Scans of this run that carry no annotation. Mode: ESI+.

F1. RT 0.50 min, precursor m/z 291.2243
#Product m/z;Rel. Int.
160.133;100
160.162;20
257.124;19
274.223;18
289.225;17
192.972;17
239.235;16
234.089;14
155.109;14
252.888;14

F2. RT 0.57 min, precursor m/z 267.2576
#Product m/z;Rel. Int.
221.032;100
195.123;78
177.004;73
109.103;72
127.149;70
137.137;69
154.997;66
228.241;65
265.178;62
225.146;61

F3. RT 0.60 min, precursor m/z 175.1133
#Product m/z;Rel. Int.
173.078;100
158.962;50
158.116;40
96.966;40
131.871;38
114.057;36
158.006;31
128.024;28
137.088;11
137.065;10

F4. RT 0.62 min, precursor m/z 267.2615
#Product m/z;Rel. Int.
185.990;100
265.108;85
239.044;84
175.996;81
184.941;79
163.881;77
121.104;74
229.017;74
123.120;69
159.114;68

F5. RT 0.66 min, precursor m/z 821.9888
#Product m/z;Rel. Int.
764.730;100
346.909;86
666.937;84
83.905;70
441.819;68
508.818;64
585.181;64
573.894;56
694.941;56
306.945;54

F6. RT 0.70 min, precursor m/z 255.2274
#Product m/z;Rel. Int.
177.173;100
117.092;91
195.029;91
219.207;78
137.133;74
114.975;67
198.084;65
197.197;61
239.155;61
195.067;59

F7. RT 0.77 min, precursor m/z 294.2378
#Product m/z;Rel. Int.
160.132;100
134.074;50
290.109;38
186.924;35
251.933;35
232.138;34
237.036;31
151.180;28
274.216;28
160.054;28

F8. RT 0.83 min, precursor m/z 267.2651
#Product m/z;Rel. Int.
248.094;100
177.112;92
224.012;90
139.965;83
234.150;81
177.133;79
207.099;79
216.127;77
174.989;75
207.127;75

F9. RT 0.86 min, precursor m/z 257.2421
#Product m/z;Rel. Int.
111.082;100
195.179;93
103.073;78
238.006;72
237.229;71
113.870;62
215.055;57
221.047;57
76.064;55
238.224;52

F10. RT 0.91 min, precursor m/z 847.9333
#Product m/z;Rel. Int.
807.994;100
809.003;35
493.856;25
784.609;23
791.228;22
499.026;21
665.560;20
800.401;20
369.907;19
741.786;19

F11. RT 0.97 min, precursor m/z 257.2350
#Product m/z;Rel. Int.
197.079;100
173.076;80
166.988;64
239.146;62
201.179;58
159.136;50
128.064;46
134.930;44
213.000;43
255.210;43

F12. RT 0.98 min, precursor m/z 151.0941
#Product m/z;Rel. Int.
132.006;100
100.958;48
113.959;39
120.028;39
114.936;32

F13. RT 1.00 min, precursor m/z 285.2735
#Product m/z;Rel. Int.
135.115;100
149.137;73
244.241;67
201.185;64
165.037;62
153.950;60
111.122;59
243.231;59
198.989;56
139.116;53

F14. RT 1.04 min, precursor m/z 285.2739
#Product m/z;Rel. Int.
285.278;100
211.947;20
131.002;19
215.037;18
225.110;17
191.031;16
181.161;16
231.227;14
197.876;14
243.232;14

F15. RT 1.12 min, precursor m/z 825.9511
#Product m/z;Rel. Int.
245.894;100
582.897;85
291.215;77
553.456;72
789.785;68
340.773;66
552.207;63
175.983;61
254.924;61
579.955;61

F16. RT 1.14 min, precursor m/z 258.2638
#Product m/z;Rel. Int.
239.153;100
220.931;62
241.018;60
172.942;59
96.928;55
128.985;55
150.144;51
219.210;46
256.263;44
215.000;28

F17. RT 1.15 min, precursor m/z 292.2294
#Product m/z;Rel. Int.
160.135;100
273.217;68
102.095;59
278.012;59
225.890;56
142.119;49
161.133;48
100.039;44
138.975;44
158.114;44

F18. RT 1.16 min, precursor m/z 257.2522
#Product m/z;Rel. Int.
257.250;100
201.193;55
237.228;53
131.102;44
223.045;44
123.080;42
139.017;42
195.910;40
145.118;37
147.003;37

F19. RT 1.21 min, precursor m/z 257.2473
#Product m/z;Rel. Int.
257.247;100
181.155;36
127.115;28
130.040;25
166.978;25
145.122;24
187.180;23
159.084;22
103.079;20
125.098;20

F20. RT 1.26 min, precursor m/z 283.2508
#Product m/z;Rel. Int.
114.095;100
145.122;89
132.102;88
136.086;84
153.169;79
171.138;79
251.194;74
223.200;72
237.006;72
117.086;70

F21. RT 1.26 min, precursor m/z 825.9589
#Product m/z;Rel. Int.
825.967;100
581.924;43
337.893;31
381.004;29
266.877;27
378.913;27
673.929;27
339.895;25
449.918;25
582.959;25

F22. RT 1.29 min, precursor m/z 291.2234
#Product m/z;Rel. Int.
160.136;100
128.093;31
273.218;26
261.215;25
274.229;25
289.127;23
142.139;22
83.021;22
161.063;22
118.044;20

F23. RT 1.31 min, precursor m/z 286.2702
#Product m/z;Rel. Int.
149.137;100
131.106;98
117.091;96
278.709;96
135.120;91
131.036;87
270.279;87
187.164;83
226.027;79
245.238;79

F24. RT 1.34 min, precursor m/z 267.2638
#Product m/z;Rel. Int.
131.002;100
247.236;96
120.000;80
111.118;75
123.116;75
207.027;71
238.928;71
174.982;69
107.085;65
165.124;60

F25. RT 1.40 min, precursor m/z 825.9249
#Product m/z;Rel. Int.
582.397;100
337.916;81
236.955;79
160.117;77
627.927;74
352.970;73
265.890;66
257.922;65
583.959;65
708.976;65

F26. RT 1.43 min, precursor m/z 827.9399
#Product m/z;Rel. Int.
825.964;100
643.188;11
790.015;10
750.015;10
746.879;9
579.912;8
134.999;8
693.961;8
726.576;7
446.875;7

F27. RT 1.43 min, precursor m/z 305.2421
#Product m/z;Rel. Int.
173.154;100
209.875;76
285.276;76
303.094;74
192.823;72
286.288;72
209.192;67
190.849;64
143.006;55
151.124;24

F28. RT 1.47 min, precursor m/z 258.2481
#Product m/z;Rel. Int.
256.155;100
187.178;96
212.002;96
237.230;92
256.263;85
136.965;81
208.065;79
149.134;62
243.198;60

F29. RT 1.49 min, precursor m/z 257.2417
#Product m/z;Rel. Int.
117.093;100
177.168;54
135.115;51
177.112;51
140.981;48
123.052;47
257.241;47
125.100;44
133.087;42
129.019;41

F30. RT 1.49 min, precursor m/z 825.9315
#Product m/z;Rel. Int.
467.926;100
319.934;92
258.956;89
156.099;87
262.832;83
266.887;83
469.923;81
218.092;76
346.969;73
581.956;70

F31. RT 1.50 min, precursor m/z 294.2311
#Product m/z;Rel. Int.
160.135;100
279.234;73
98.097;61
158.858;58
214.895;57
96.893;53
207.070;51
192.975;43
237.031;43
278.178;42

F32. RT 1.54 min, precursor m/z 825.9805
#Product m/z;Rel. Int.
468.014;100
706.679;90
580.837;88
699.965;88
793.962;88
282.784;84
336.937;80
685.655;80
822.019;80
581.917;74

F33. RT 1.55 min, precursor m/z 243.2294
#Product m/z;Rel. Int.
154.979;100
125.069;96
170.995;89
201.176;83
124.971;81
199.009;80
203.149;72
203.035;61
204.020;56
211.130;41

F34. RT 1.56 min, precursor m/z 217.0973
#Product m/z;Rel. Int.
145.108;100
146.967;94
109.100;92
162.990;88
124.913;86
215.125;84
108.909;68
166.166;64
215.049;32

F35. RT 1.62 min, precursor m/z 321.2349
#Product m/z;Rel. Int.
321.231;100
199.169;49
255.916;49
299.020;45
260.062;44
160.135;39
307.189;36
229.014;35
133.094;32
263.064;32

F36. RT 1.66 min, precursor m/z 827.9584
#Product m/z;Rel. Int.
825.961;100
827.956;37
752.480;17
726.415;16
603.490;14
620.350;14
826.048;13
642.502;13
673.940;12
660.989;12

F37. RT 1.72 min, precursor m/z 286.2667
#Product m/z;Rel. Int.
265.241;100
282.279;96
215.207;93
284.268;91
213.183;89
115.075;78
128.150;78
135.120;76
216.148;76
284.308;76

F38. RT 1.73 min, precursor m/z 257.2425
#Product m/z;Rel. Int.
235.193;100
173.154;80
163.148;78
103.073;75
139.154;75
166.980;66
100.992;63
145.113;61
174.995;53
105.933;25

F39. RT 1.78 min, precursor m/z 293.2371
#Product m/z;Rel. Int.
160.135;100
161.138;49
140.108;36
98.100;35
278.015;32
98.076;29
219.207;28
291.195;28
142.125;26
196.122;26

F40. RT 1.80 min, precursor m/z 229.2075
#Product m/z;Rel. Int.
113.965;100
163.947;40
122.919;35
199.015;33
191.915;33
139.993;30
229.210;30
227.163;29
129.986;28
186.955;28

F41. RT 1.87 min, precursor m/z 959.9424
#Product m/z;Rel. Int.
683.318;100
449.035;93
693.326;91
774.436;75
488.968;68
817.870;66
826.962;66
827.219;66
461.814;64
335.904;63

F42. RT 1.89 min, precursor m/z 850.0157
#Product m/z;Rel. Int.
808.997;100
808.003;83
748.784;70
630.048;66
645.881;56
221.085;54
789.936;52
223.081;50
676.155;48
712.196;48

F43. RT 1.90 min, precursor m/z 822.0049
#Product m/z;Rel. Int.
172.064;100
377.218;100
361.962;94
463.941;94
687.924;89
309.058;85
465.915;81
773.174;81
188.009;74
337.146;74

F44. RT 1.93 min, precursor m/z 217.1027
#Product m/z;Rel. Int.
217.105;100
177.004;16
128.960;12

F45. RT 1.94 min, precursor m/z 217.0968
#Product m/z;Rel. Int.
174.990;100
177.014;54
163.120;48
173.002;45
179.072;41
159.066;40
103.083;36
172.103;36
215.052;34
166.107;33

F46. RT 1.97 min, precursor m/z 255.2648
#Product m/z;Rel. Int.
239.140;100
191.182;90
233.213;90
236.941;88
221.192;77
236.075;75
201.190;67
212.002;67
237.214;67
253.246;65

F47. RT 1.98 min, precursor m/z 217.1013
#Product m/z;Rel. Int.
190.130;100
172.022;91
174.992;88
131.002;86
195.768;86
158.154;79
129.003;63
113.953;61
194.945;61
128.980;59

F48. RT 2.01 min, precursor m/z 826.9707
#Product m/z;Rel. Int.
376.928;100
235.150;95
336.883;95
743.495;93
194.862;84
263.904;84
447.910;84
245.896;82
760.137;82
247.889;74

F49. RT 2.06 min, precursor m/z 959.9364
#Product m/z;Rel. Int.
957.982;100
299.922;79
941.971;77
786.706;73
710.328;68
816.789;68
943.987;67
286.982;59
276.888;58
737.554;56

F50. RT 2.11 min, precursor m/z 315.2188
#Product m/z;Rel. Int.
315.222;100
269.249;44
254.301;43
273.103;36
284.996;36
149.039;34
313.268;34
182.903;32
227.058;31
296.958;31

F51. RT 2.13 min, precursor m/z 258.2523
#Product m/z;Rel. Int.
109.100;100
103.077;40
215.163;40
216.956;36
130.999;35
234.930;31
98.979;27
201.188;19
239.140;12
112.937;11

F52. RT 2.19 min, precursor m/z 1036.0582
#Product m/z;Rel. Int.
526.512;100
852.682;63
610.536;54
274.153;48
1004.789;48
803.298;45
520.112;44
527.499;40
687.361;40
392.947;39

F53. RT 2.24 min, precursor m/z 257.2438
#Product m/z;Rel. Int.
255.181;100
131.100;78
157.000;76
215.204;76
196.970;69
175.000;65
174.032;63
255.238;59
184.927;20

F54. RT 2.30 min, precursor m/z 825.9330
#Product m/z;Rel. Int.
795.253;100
442.941;76
742.003;70
695.949;69
820.519;69
710.360;68
641.866;63
619.478;61
581.912;57
635.901;53

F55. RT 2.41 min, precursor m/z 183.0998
#Product m/z;Rel. Int.
97.970;100
141.964;98
118.943;55
124.049;53
155.071;50
113.968;49
163.021;43
123.060;41
142.963;39
183.100;33

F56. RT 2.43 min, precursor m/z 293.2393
#Product m/z;Rel. Int.
293.243;100
160.136;29
273.220;18
139.151;11
158.111;11
161.141;11
272.893;11
115.958;10
163.148;10
291.191;10

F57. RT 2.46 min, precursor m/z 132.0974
#Product m/z;Rel. Int.
114.104;100
105.052;94
113.958;92
105.956;89
130.158;87
100.956;85
116.106;85
99.121;28

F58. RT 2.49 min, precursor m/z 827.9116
#Product m/z;Rel. Int.
825.966;100
413.894;22
777.413;21
815.727;19
369.004;18
546.833;18
622.722;18
657.872;17
732.311;17
756.833;16

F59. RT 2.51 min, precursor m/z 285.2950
#Product m/z;Rel. Int.
211.018;100
174.051;71
247.255;68
243.238;66
245.238;66
122.928;60
145.127;60
270.966;58
132.004;57
184.068;57

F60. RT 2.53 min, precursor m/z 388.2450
#Product m/z;Rel. Int.
371.239;100
260.955;56
328.971;54
149.020;49
156.952;44
280.826;40
372.219;40
388.244;39
252.935;35
294.983;35

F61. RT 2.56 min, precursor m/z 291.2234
#Product m/z;Rel. Int.
160.133;100
161.966;32
251.034;27
106.068;26
289.135;26
140.108;24
273.221;20
105.984;18
161.134;18
250.990;14

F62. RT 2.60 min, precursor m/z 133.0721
#Product m/z;Rel. Int.
133.075;100
113.968;84
115.088;40
114.059;34
114.972;31
114.100;29
90.978;26

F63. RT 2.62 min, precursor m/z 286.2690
#Product m/z;Rel. Int.
238.224;100
100.994;95
269.164;77
267.147;71
243.229;70
284.292;70
101.062;62
239.152;61
209.192;57
125.098;54

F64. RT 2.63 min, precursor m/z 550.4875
#Product m/z;Rel. Int.
508.985;100
115.960;82
455.969;54
133.970;53
293.911;41
433.784;41
530.002;41
492.522;40
538.502;40
539.505;40

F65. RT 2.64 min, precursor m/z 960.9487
#Product m/z;Rel. Int.
941.483;100
175.991;92
639.227;91
864.490;89
115.039;87
957.978;85
360.892;83
632.784;79
776.847;79
441.301;77

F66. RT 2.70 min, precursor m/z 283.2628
#Product m/z;Rel. Int.
79.919;100
133.089;98
226.201;89
209.117;82
97.101;75
253.249;71
157.117;67
267.145;66
83.023;64
195.176;64

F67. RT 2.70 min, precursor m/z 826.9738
#Product m/z;Rel. Int.
444.887;100
769.140;100
712.977;95
369.123;93
764.885;88
765.413;88
739.231;86
752.704;86
637.789;81
245.197;77

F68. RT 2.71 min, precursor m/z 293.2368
#Product m/z;Rel. Int.
160.133;100
140.106;42
273.219;30
121.968;29
187.990;27
77.924;26
274.219;25
142.118;24
235.046;24
219.213;22

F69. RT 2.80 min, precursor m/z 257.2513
#Product m/z;Rel. Int.
257.247;100
200.066;25
239.177;24
209.967;22
195.098;21
239.143;21
255.283;19
219.019;15

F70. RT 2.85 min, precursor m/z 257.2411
#Product m/z;Rel. Int.
257.242;100
187.169;61
170.021;50
240.237;46
103.087;44
202.117;44
129.132;40
204.928;40
238.227;39
97.068;38

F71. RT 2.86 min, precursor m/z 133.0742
#Product m/z;Rel. Int.
133.077;100
116.981;25
99.097;20

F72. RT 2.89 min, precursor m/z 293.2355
#Product m/z;Rel. Int.
273.220;100
160.133;88
106.103;51
196.030;51
255.273;49
158.119;48
161.138;48
290.981;47
171.991;43
274.222;41

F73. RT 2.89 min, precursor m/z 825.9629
#Product m/z;Rel. Int.
825.966;100
627.752;20
763.581;15
299.057;14
694.936;14
638.920;14
737.808;13
107.966;13
479.013;12
581.960;12

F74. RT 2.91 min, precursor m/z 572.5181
#Product m/z;Rel. Int.
526.499;100
464.568;40
301.910;39
188.001;38
543.506;38
375.917;37
527.047;32
404.983;29
516.021;29
570.318;29

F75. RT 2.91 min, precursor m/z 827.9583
#Product m/z;Rel. Int.
825.964;100
827.958;46
616.154;18
773.406;14
693.934;14
776.869;13
570.054;12
695.592;12
724.394;12
158.021;11

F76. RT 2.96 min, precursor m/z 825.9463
#Product m/z;Rel. Int.
131.125;100
628.066;97
680.423;90
256.926;84
428.923;84
339.895;82
172.803;81
722.644;81
403.167;77
299.939;76

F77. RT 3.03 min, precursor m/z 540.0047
#Product m/z;Rel. Int.
509.998;100
501.496;37
302.004;36
492.968;33
519.513;33
501.024;32
510.494;32
321.203;32
352.073;30
196.239;30

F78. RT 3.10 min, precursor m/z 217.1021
#Product m/z;Rel. Int.
217.104;100
174.993;33
196.022;21
173.107;20
215.040;19
215.090;18
96.010;17
175.029;14
201.159;14
131.002;12

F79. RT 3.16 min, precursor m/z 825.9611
#Product m/z;Rel. Int.
825.964;100
470.955;21
227.925;19
561.934;18
263.905;17
643.163;17
467.919;17
469.947;17
414.794;16
335.895;16

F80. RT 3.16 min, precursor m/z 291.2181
#Product m/z;Rel. Int.
160.132;100
229.125;43
289.213;43
143.090;37
142.122;36
116.965;35
274.216;35
245.085;35
289.127;33
232.952;32

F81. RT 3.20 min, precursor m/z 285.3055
#Product m/z;Rel. Int.
283.152;100
122.021;96
135.108;92
211.073;92
244.848;83
163.146;81
195.059;77
243.226;75
125.098;74
227.997;72

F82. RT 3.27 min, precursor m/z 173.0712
#Product m/z;Rel. Int.
128.958;100
171.105;97
140.106;85
118.928;63
152.963;52
131.020;46
146.977;14

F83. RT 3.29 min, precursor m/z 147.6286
#Product m/z;Rel. Int.
130.119;100
100.991;65
113.117;64
129.115;59
131.965;55
105.040;52
111.106;52
120.114;51
130.010;42
146.066;39

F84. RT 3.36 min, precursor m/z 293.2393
#Product m/z;Rel. Int.
160.134;100
273.211;26
161.138;20
215.934;18
102.089;16
187.126;15
134.115;13
218.010;13
139.078;13
144.967;10

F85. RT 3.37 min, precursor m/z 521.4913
#Product m/z;Rel. Int.
498.500;100
489.990;91
481.018;82
421.937;78
433.444;78
235.999;76
407.000;76
460.348;76
458.301;75
278.971;71

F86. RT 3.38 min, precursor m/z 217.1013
#Product m/z;Rel. Int.
165.167;100
197.977;94
174.998;88
193.000;88
155.115;74
215.046;36
198.956;14

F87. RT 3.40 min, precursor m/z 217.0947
#Product m/z;Rel. Int.
174.995;100
215.014;78
176.938;69
198.984;57
192.980;55
159.159;53
204.174;51
150.918;49
189.012;49
150.992;43

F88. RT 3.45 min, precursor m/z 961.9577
#Product m/z;Rel. Int.
959.970;100
466.891;40
345.029;38
307.193;36
941.989;35
132.984;35
325.971;35
941.531;34
463.834;33
825.973;32

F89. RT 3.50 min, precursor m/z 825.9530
#Product m/z;Rel. Int.
825.961;100
453.877;17
475.834;15
703.846;15
223.031;14
766.063;14
538.835;13
435.858;12
411.961;12
465.915;12

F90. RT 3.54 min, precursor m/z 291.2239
#Product m/z;Rel. Int.
289.209;100
160.133;88
112.116;52
291.225;49
229.970;48
276.259;47
266.149;42
100.990;40
127.102;39
192.950;38

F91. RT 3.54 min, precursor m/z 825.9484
#Product m/z;Rel. Int.
281.220;100
359.038;96
269.105;93
822.144;86
817.199;82
696.926;80
431.941;79
279.198;73
713.015;73
634.401;71

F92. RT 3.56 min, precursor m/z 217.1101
#Product m/z;Rel. Int.
174.991;100
193.007;78
131.090;68
205.929;62
140.075;54
189.176;54
198.005;53
168.917;46
215.181;45
199.065;41

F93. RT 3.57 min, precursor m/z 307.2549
#Product m/z;Rel. Int.
305.215;100
249.142;94
288.089;94
177.165;90
289.137;90
305.155;85
245.076;83
132.006;77
270.884;71
135.006;65

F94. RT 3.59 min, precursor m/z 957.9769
#Product m/z;Rel. Int.
603.040;100
135.004;94
685.984;94
630.947;92
580.914;80
880.921;80
434.961;78
941.482;76
713.944;73
811.457;73

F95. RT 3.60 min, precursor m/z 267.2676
#Product m/z;Rel. Int.
175.155;100
98.860;94
247.008;92
147.980;88
177.908;85
249.145;85
195.104;81
98.994;73
229.122;71
128.987;69

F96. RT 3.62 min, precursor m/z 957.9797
#Product m/z;Rel. Int.
775.566;100
508.980;91
598.188;87
382.988;80
940.978;74
135.004;72
560.072;72
474.936;70
825.955;70
894.957;70

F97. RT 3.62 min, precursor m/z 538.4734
#Product m/z;Rel. Int.
510.007;100
500.987;57
359.007;39
489.498;39
494.038;39
527.568;36
510.485;34
143.047;34
477.064;34
435.925;31

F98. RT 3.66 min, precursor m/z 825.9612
#Product m/z;Rel. Int.
825.969;100
286.861;17
700.345;15
695.933;14
767.121;13
236.978;13
663.129;13
696.400;13
720.447;12
775.278;12

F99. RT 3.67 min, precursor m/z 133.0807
#Product m/z;Rel. Int.
133.079;100
113.963;24
91.024;21
118.055;19
114.102;17
99.101;16
79.091;2

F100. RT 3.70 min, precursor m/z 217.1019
#Product m/z;Rel. Int.
217.105;100
200.069;29
177.836;26
215.050;25
214.956;24
199.948;17
215.140;17

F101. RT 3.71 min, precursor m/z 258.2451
#Product m/z;Rel. Int.
128.989;100
112.880;88
169.168;85
173.159;75
132.956;73
132.986;65
216.933;65
185.981;58
200.931;17

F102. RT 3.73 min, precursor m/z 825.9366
#Product m/z;Rel. Int.
561.934;100
717.298;100
525.503;93
406.948;91
490.223;91
469.914;89
494.847;89
607.054;85
693.961;85
624.838;83

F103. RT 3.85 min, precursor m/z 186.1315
#Product m/z;Rel. Int.
145.103;100
152.964;58
132.963;49
163.123;49
164.059;49
186.130;49
167.142;45
143.080;42
118.068;41
99.064;40

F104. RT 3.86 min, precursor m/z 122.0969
#Product m/z;Rel. Int.
122.098;100
107.075;34
85.885;29
120.046;19
118.863;16
120.100;12

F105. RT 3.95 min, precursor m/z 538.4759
#Product m/z;Rel. Int.
509.998;100
498.491;79
480.473;68
518.511;45
507.123;41
429.942;36
521.011;34
298.050;34
527.513;33
321.235;31

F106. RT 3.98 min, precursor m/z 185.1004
#Product m/z;Rel. Int.
163.114;100
118.074;41
151.063;33
164.052;33
127.100;32
141.959;32
145.105;27
159.966;27
164.113;27
97.973;25

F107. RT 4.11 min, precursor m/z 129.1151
#Product m/z;Rel. Int.
114.123;100
100.017;94
98.975;92
109.100;80
124.922;33

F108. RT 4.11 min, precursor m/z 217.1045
#Product m/z;Rel. Int.
217.106;100
134.967;56
174.992;49
172.022;46

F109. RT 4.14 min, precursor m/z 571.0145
#Product m/z;Rel. Int.
526.500;100
130.997;64
422.816;57
541.013;52
489.035;50
151.898;49
460.438;47
510.489;45
459.934;44
539.491;44

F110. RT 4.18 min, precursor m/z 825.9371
#Product m/z;Rel. Int.
823.029;100
756.476;94
135.006;93
685.707;91
704.120;85
257.108;83
633.214;83
653.744;81
687.929;72
703.017;70

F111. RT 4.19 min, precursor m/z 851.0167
#Product m/z;Rel. Int.
808.012;100
737.814;42
762.410;41
811.792;41
521.928;37
738.717;35
809.871;35
566.974;34
809.021;33
820.046;33

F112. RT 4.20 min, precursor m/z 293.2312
#Product m/z;Rel. Int.
160.133;100
149.027;12
273.215;11
161.144;11
210.948;11
138.900;10
159.016;10
139.151;9
291.195;9
138.816;8

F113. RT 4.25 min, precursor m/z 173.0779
#Product m/z;Rel. Int.
173.082;100
171.066;25
130.008;17
130.965;11
153.009;4

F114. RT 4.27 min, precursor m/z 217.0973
#Product m/z;Rel. Int.
146.972;100
191.077;98
98.973;76
168.037;73
193.036;47
175.991;29

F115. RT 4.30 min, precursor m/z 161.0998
#Product m/z;Rel. Int.
139.984;100
141.109;91
100.075;72

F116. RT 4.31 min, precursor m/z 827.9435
#Product m/z;Rel. Int.
825.975;100
453.974;20
633.144;20
768.848;19
677.774;18
797.112;18
578.950;16
691.410;15
825.566;15
505.252;15

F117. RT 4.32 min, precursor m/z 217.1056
#Product m/z;Rel. Int.
217.104;100
199.090;29
128.985;26
122.981;25
174.987;23
124.969;13

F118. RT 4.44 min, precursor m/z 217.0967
#Product m/z;Rel. Int.
189.028;100
137.123;72
115.113;11

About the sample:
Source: Homo sapiens
MS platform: maXis
Preparation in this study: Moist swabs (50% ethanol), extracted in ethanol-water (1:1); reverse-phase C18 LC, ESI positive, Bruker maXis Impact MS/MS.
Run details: method: electrospray ionization (positive), C18 reverse phase, maXis Impact; extract: ethanol-water (1:1); material: skin swab; clinical group: healthy
Dataset: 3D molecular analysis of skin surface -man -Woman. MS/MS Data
